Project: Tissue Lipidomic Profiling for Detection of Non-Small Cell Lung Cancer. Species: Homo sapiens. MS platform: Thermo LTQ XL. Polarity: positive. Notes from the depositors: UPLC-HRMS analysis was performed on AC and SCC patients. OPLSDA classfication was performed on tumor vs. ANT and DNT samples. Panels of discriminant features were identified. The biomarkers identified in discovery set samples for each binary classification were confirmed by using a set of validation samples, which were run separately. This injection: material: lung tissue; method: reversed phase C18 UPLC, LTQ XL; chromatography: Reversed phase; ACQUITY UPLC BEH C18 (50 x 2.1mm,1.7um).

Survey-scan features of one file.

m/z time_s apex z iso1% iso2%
84.0802 16 2.8e5 - - -
123.0914 21 3.0e5 - - -
385.3509 21 1.8e5 - - -
84.0802 26 3.8e5 - - -
406.3294 26 2.5e5 - - -
121.1219 26 2.5e5 - - -
64.0152 32 8.6e5 - - -
106.0856 32 1.2e5 - - -
118.0860 37 2.1e6 - - -
102.1275 37 1.6e6 - - -
64.0153 37 8.0e5 - - -
172.0942 37 5.2e5 - - -
132.1017 37 3.3e5 - - -
218.2118 37 2.9e5 - - -
90.0544 37 1.5e5 - - -
318.3008 42 1.8e6 - - -
393.2870 42 1.1e6 - - -
432.2389 42 1.0e6 - - -
102.1274 42 5.9e5 - - -
79.9892 42 5.7e5 - - -
244.1911 42 4.0e5 - - -
246.2432 42 3.3e5 - - -
184.0733 42 2.2e5 - - -
79.0206 42 2.0e5 - - -
192.1383 42 1.3e5 - - -
244.2641 47 2.7e6 - - -
275.2782 47 1.9e6 - - -
59.0598 47 2.1e5 - - -
316.3214 52 8.9e6 1 21 -
304.2850 52 2.7e6 - - -
64.0152 52 3.1e5 - - -
332.3164 57 1.5e6 - - -
279.1591 57 1.4e5 - - -
370.3312 57 1.1e5 - - -
384.3480 62 4.8e5 1 6 -
84.0802 62 3.4e5 - - -
352.3218 67 4.8e6 1 25 -
228.1963 67 1.7e6 1 10 -
214.1802 67 1.7e5 - - -
142.1588 67 1.1e5 - - -
121.1220 73 2.3e5 - - -
102.0910 73 1.9e5 - - -
280.2641 78 2.7e5 1 1 -
64.0152 78 2.6e5 - - -
84.0802 83 3.1e5 - - -
354.3372 88 1.6e6 1 23 -
376.3188 88 1.3e5 1 4 -
102.1273 94 3.5e5 - - -
84.0802 94 3.1e5 - - -
64.0152 94 3.0e5 - - -
256.2273 94 1.0e5 - - -
228.1964 104 7.5e6 1 14 -
408.3095 104 1.5e6 1 19 -
173.1328 104 7.0e5 1 6 -
282.2800 104 4.9e5 1 5 -
64.0152 104 4.5e5 - - -
227.2126 104 4.1e5 - - -
226.1808 104 2.5e5 1 2 -
209.1539 104 2.3e5 1 3 -
107.0850 104 9.3e4 - - -
244.1914 115 3.8e6 1 14 -
123.0914 115 3.1e5 - - -
163.1482 115 2.5e5 - - -
227.1648 115 1.8e5 1 5 -
386.3273 115 1.5e5 1 6 -
64.0153 125 2.2e5 - - -
102.1273 126 3.6e5 - - -
123.0914 126 3.1e5 - - -
84.0802 126 2.8e5 - - -
64.0152 126 2.4e5 - - -
64.0152 129 2.3e5 - - -
102.0910 130 1.7e5 - - -
102.1273 131 3.9e5 - - -
123.0914 131 3.4e5 - - -
123.0914 133 3.2e5 - - -
102.0910 133 1.9e5 - - -
121.1220 133 1.6e5 - - -
64.0152 134 2.6e5 - - -
84.0802 135 2.9e5 - - -
64.0152 136 2.5e5 - - -
84.0803 137 2.8e5 - - -
123.0914 140 3.4e5 - - -
64.0152 140 2.5e5 - - -
121.1220 140 1.5e5 - - -
84.0802 142 2.8e5 - - -
64.0152 142 2.6e5 - - -
102.0910 142 1.6e5 - - -
84.0802 145 2.9e5 - - -
64.0152 145 2.4e5 - - -
102.1273 146 4.0e5 - - -
123.0914 146 3.4e5 - - -
102.1273 148 3.6e5 - - -
64.0152 150 3.4e5 - - -
102.1273 154 3.5e5 - - -
102.0910 154 1.6e5 - - -
84.0803 156 2.8e5 - - -
64.0152 159 5.0e5 - - -
102.1273 159 3.6e5 - - -
256.2277 159 2.1e5 1 4 -
102.0910 159 1.8e5 - - -
310.3108 159 1.8e5 1 2 -
121.1220 159 1.5e5 - - -
102.1273 164 3.8e5 - - -
121.1221 164 1.3e5 - - -
391.2851 166 3.0e5 1 7 1
84.0802 166 2.9e5 - - -
102.1273 169 3.9e5 - - -
64.0152 169 2.9e5 - - -
102.0911 169 1.6e5 - - -
64.0152 174 3.5e5 - - -
336.3266 174 1.5e5 1 3 -
64.0152 176 4.2e5 - - -
102.0910 176 1.8e5 - - -
123.0914 179 3.3e5 - - -
256.2277 181 1.3e5 1 2 -
272.2226 181 1.1e5 1 5 -
102.1273 184 3.7e5 - - -
84.0802 186 2.9e5 - - -
102.0910 186 1.7e5 - - -
102.0910 191 1.8e5 - - -
121.1220 191 1.6e5 - - -
123.0914 194 3.4e5 - - -
102.1273 196 3.8e5 - - -
64.0152 196 2.6e5 - - -
64.0152 204 2.6e5 - - -
102.1273 211 3.6e5 - - -
123.0914 216 3.3e5 - - -
64.0152 216 3.1e5 - - -
102.1273 219 4.0e5 - - -
123.0914 221 3.2e5 - - -
84.0802 221 3.0e5 - - -
64.0152 221 2.9e5 - - -
64.0152 229 2.5e5 - - -
102.1273 231 3.9e5 - - -
123.0914 231 3.3e5 - - -
84.0802 236 3.1e5 - - -
102.1273 239 3.9e5 1 4 -
64.0152 241 2.7e5 - - -
64.0152 244 3.4e5 - - -
102.0910 246 1.9e5 - - -
64.0152 248 1.5e6 1 2 -
84.0802 248 3.4e5 - - -
338.3422 251 3.4e6 1 24 1
675.6774 251 2.1e6 1 49 5
64.0152 251 1.9e6 1 2 -
360.3242 251 4.6e5 1 6 -
355.3687 251 3.2e5 1 4 -
75.0763 251 1.2e5 - - -
64.0152 253 1.4e6 1 3 -
102.0909 255 2.0e5 - - -
123.0914 263 3.0e5 - - -
84.0802 268 3.3e5 - - -
102.1273 273 4.0e5 - - -
84.0802 273 3.6e5 - - -
102.1273 277 4.0e5 - - -
121.1220 277 2.5e5 - - -
84.0802 281 3.5e5 - - -
102.0910 281 2.0e5 - - -
385.3511 281 1.5e5 1 2 -
121.1220 288 2.5e5 - - -
102.0909 288 2.1e5 - - -
406.3298 292 3.5e5 1 6 1
391.2848 292 1.8e5 - - -
447.2720 292 1.0e5 - - -
102.1273 296 3.9e5 - - -
84.0802 296 3.7e5 - - -
102.1273 304 4.2e5 - - -
123.0914 304 3.1e5 - - -
64.0153 309 2.5e5 - - -
102.1273 311 4.0e5 - - -
84.0802 314 3.6e5 - - -
123.0914 316 2.9e5 - - -
102.0910 316 2.1e5 - - -
512.5038 321 4.6e5 1 23 2
121.1220 321 2.7e5 - - -
102.0909 321 2.2e5 - - -
84.0802 324 3.8e5 - - -
64.0152 326 2.9e5 - - -
102.1273 329 4.1e5 - - -
64.0152 336 3.3e5 - - -
102.0909 336 2.2e5 - - -
123.0914 339 3.0e5 - - -
102.1273 341 4.3e5 - - -
84.0802 344 3.8e5 - - -
64.0152 349 3.3e5 - - -
84.0803 351 3.8e5 - - -
121.1220 356 2.8e5 - - -
121.1221 361 2.6e5 - - -
84.0803 366 3.6e5 - - -
64.0152 366 2.5e5 - - -
84.0802 371 3.7e5 - - -
64.0152 371 2.7e5 - - -
64.0152 376 2.9e5 - - -
102.1273 379 4.7e5 - - -
84.0802 379 3.7e5 - - -
123.0914 379 3.3e5 - - -
102.0910 379 2.3e5 - - -
84.0802 384 3.8e5 - - -
102.1273 386 4.0e5 - - -
102.1273 389 4.5e5 - - -
102.1273 396 4.3e5 - - -
102.0910 396 2.3e5 - - -
64.0152 404 4.1e5 - - -
64.0152 409 8.0e5 1 1 -
64.0152 411 9.8e5 1 1 -
123.0914 411 3.0e5 - - -
64.0152 413 9.3e5 1 1 -
102.1273 416 4.4e5 - - -
84.0803 416 3.9e5 - - -
121.1221 416 2.6e5 - - -
102.0910 416 2.4e5 - - -
84.0802 421 4.1e5 - - -
121.1220 421 3.0e5 - - -
102.0909 421 2.4e5 - - -
64.0152 423 6.7e5 - - -
102.1273 426 4.1e5 - - -
64.0152 431 3.9e5 - - -
540.5349 431 2.9e5 1 15 2
121.1220 431 2.8e5 - - -
102.0910 431 2.3e5 - - -
102.1273 433 4.1e5 - - -
84.0803 433 3.9e5 - - -
102.0910 436 2.5e5 - - -
102.1273 438 4.3e5 - - -
84.0802 438 4.0e5 - - -
123.0914 438 3.0e5 - - -
84.0802 448 3.8e5 - - -
102.0910 448 2.1e5 - - -
102.1273 450 4.4e5 - - -
102.0910 450 2.2e5 - - -
64.0152 451 2.6e5 - - -
102.0910 452 2.2e5 - - -
121.1220 453 3.0e5 - - -
84.0802 454 3.8e5 - - -
123.0914 454 3.0e5 - - -
102.0910 455 2.3e5 - - -
84.0802 456 4.1e5 - - -
84.0803 458 3.8e5 - - -
102.1274 459 4.7e5 1 5 -
123.0914 459 3.3e5 - - -
84.0802 461 3.8e5 - - -
64.0153 461 2.4e5 - - -
102.0910 463 2.2e5 - - -
102.1273 465 4.4e5 - - -
64.0152 465 2.7e5 - - -
84.0802 466 4.0e5 - - -
121.1220 466 2.9e5 - - -
102.0910 466 2.3e5 - - -
102.1274 469 4.2e5 - - -
102.0911 469 2.1e5 - - -
84.0803 470 3.7e5 - - -
102.1273 471 4.3e5 - - -
102.0910 471 2.2e5 - - -
84.0802 473 3.9e5 - - -
121.1220 473 2.8e5 - - -
102.1274 475 4.2e5 - - -
64.0152 475 2.5e5 - - -
102.1273 477 4.7e5 - - -
64.0152 477 3.0e5 - - -
102.0910 478 2.2e5 - - -
64.0152 480 2.7e5 - - -
84.0802 481 4.1e5 - - -
121.1220 486 3.0e5 - - -
64.0152 487 2.7e5 - - -
102.1273 488 4.4e5 - - -
84.0802 488 4.1e5 1 4 -
84.0802 489 4.0e5 1 4 -
64.0152 489 2.8e5 - - -
102.0910 489 2.2e5 - - -
121.1220 490 2.9e5 - - -
102.0910 492 2.4e5 - - -
84.0803 493 4.0e5 - - -
102.1273 494 4.1e5 - - -
102.1273 496 4.4e5 - - -
64.0152 496 2.5e5 - - -
121.1220 500 3.1e5 - - -
703.5764 501 7.7e5 1 39 3
102.1273 501 4.2e5 - - -
123.0914 502 3.1e5 - - -
84.0803 503 4.1e5 - - -
706.5395 504 5.5e5 1 28 -
121.1221 504 3.1e5 - - -
84.0802 505 4.2e5 - - -
121.1220 506 3.2e5 - - -
102.0909 506 2.6e5 - - -
84.0802 508 4.2e5 - - -
102.1273 510 4.4e5 - - -
64.0152 510 2.3e5 1 1 -
102.1273 512 4.5e5 - - -
84.0803 512 3.9e5 - - -
102.0909 512 2.7e5 - - -
64.0152 512 2.4e5 1 1 -
64.0152 517 2.6e5 - - -
102.1273 518 4.6e5 - - -
84.0802 518 4.3e5 - - -
102.1273 520 4.3e5 - - -
123.0914 520 3.0e5 - - -
123.0914 523 2.7e5 - - -
102.0909 523 2.7e5 - - -
59.0598 527 1.1e5 - - -
84.0802 530 4.7e5 - - -
782.5709 531 1.4e6 1 47 6
84.0802 532 4.5e5 - - -
59.0598 532 1.5e5 1 2 -
121.1220 533 3.5e5 - - -
61.0642 533 9.1e4 1 3 -
102.1272 534 4.3e5 - - -
59.0598 534 1.8e5 1 1 -
84.0802 536 4.5e5 - - -
102.1273 536 4.1e5 - - -
732.5550 537 7.4e5 1 35 4
102.0909 537 2.9e5 - - -
64.0152 537 2.6e5 - - -
123.0913 538 2.9e5 - - -
102.1272 540 4.3e5 - - -
121.1219 541 3.6e5 - - -
808.5846 541 9.3e4 1 34 7
64.0152 542 2.4e5 - - -
84.0802 545 4.1e5 - - -
64.0152 545 2.3e5 - - -
102.0909 547 2.8e5 1 2 -
102.1272 549 4.6e5 - - -
123.0913 549 3.2e5 - - -
64.0152 549 2.5e5 - - -
84.0802 550 4.6e5 1 4 -
102.0909 553 3.0e5 - - -
758.5707 554 1.4e6 1 46 5
84.0802 554 4.5e5 1 4 -
59.0597 554 1.5e5 - - -
102.1272 555 4.1e5 - - -
121.1219 555 3.6e5 - - -
123.0913 555 3.0e5 - - -
102.0909 556 3.2e5 - - -
84.0802 557 4.7e5 - - -
64.0152 557 2.2e5 1 1 -
121.1220 558 3.4e5 - - -
102.1272 559 4.1e5 - - -
123.0912 560 2.9e5 - - -
102.1273 562 4.1e5 - - -
123.0914 562 2.9e5 - - -
102.1273 563 4.2e5 - - -
121.1220 563 3.2e5 - - -
64.0152 563 2.9e5 - - -
123.0913 564 2.9e5 - - -
102.0909 564 2.8e5 - - -
784.5849 564 1.2e5 1 31 8
102.1272 565 4.5e5 - - -
121.1219 565 3.5e5 - - -
64.0152 565 2.5e5 - - -
102.1273 568 4.2e5 - - -
406.3294 568 1.5e5 - - -
84.0802 570 4.3e5 - - -
102.1273 571 4.4e5 - - -
121.1220 571 2.9e5 - - -
64.0152 571 2.6e5 - - -
102.1272 572 4.3e5 - - -
64.0152 573 2.7e5 - - -
102.0909 575 2.6e5 - - -
102.1273 576 4.3e5 - - -
64.0152 577 2.4e5 - - -
121.1221 581 3.1e5 - - -
84.0802 582 4.3e5 - - -
123.0914 582 2.6e5 - - -
102.0909 582 2.6e5 - - -
102.1272 583 4.4e5 - - -
121.1219 583 3.3e5 - - -
123.0913 584 3.1e5 - - -
102.0909 584 2.7e5 - - -
84.0802 585 4.3e5 - - -
84.0802 587 4.6e5 - - -
64.0152 587 1.9e5 - - -
121.1220 588 3.3e5 - - -
102.0910 588 2.6e5 - - -
385.3507 588 1.3e5 - - -
84.0802 590 4.5e5 - - -
102.1273 590 3.9e5 - - -
102.0909 593 2.9e5 - - -
102.1273 595 3.9e5 - - -
808.5857 595 2.7e5 1 29 5
59.0597 595 1.4e5 - - -
766.5757 596 7.2e5 1 42 4
121.1220 596 3.4e5 - - -
102.0909 596 2.9e5 - - -
102.1272 597 4.1e5 - - -
64.0152 598 2.3e5 - - -
84.0802 599 4.8e5 - - -
102.1272 600 3.9e5 - - -
121.1219 600 3.5e5 - - -
64.0152 600 2.0e5 - - -
123.0913 601 3.1e5 - - -
102.1272 602 4.3e5 - - -
64.0152 602 2.3e5 - - -
121.1219 603 3.3e5 1 1 -
84.0802 604 4.3e5 - - -
123.0913 605 3.0e5 - - -
64.0152 605 2.3e5 - - -
84.0802 607 4.3e5 - - -
121.1220 608 3.4e5 - - -
84.0802 609 4.5e5 - - -
102.1272 609 4.4e5 - - -
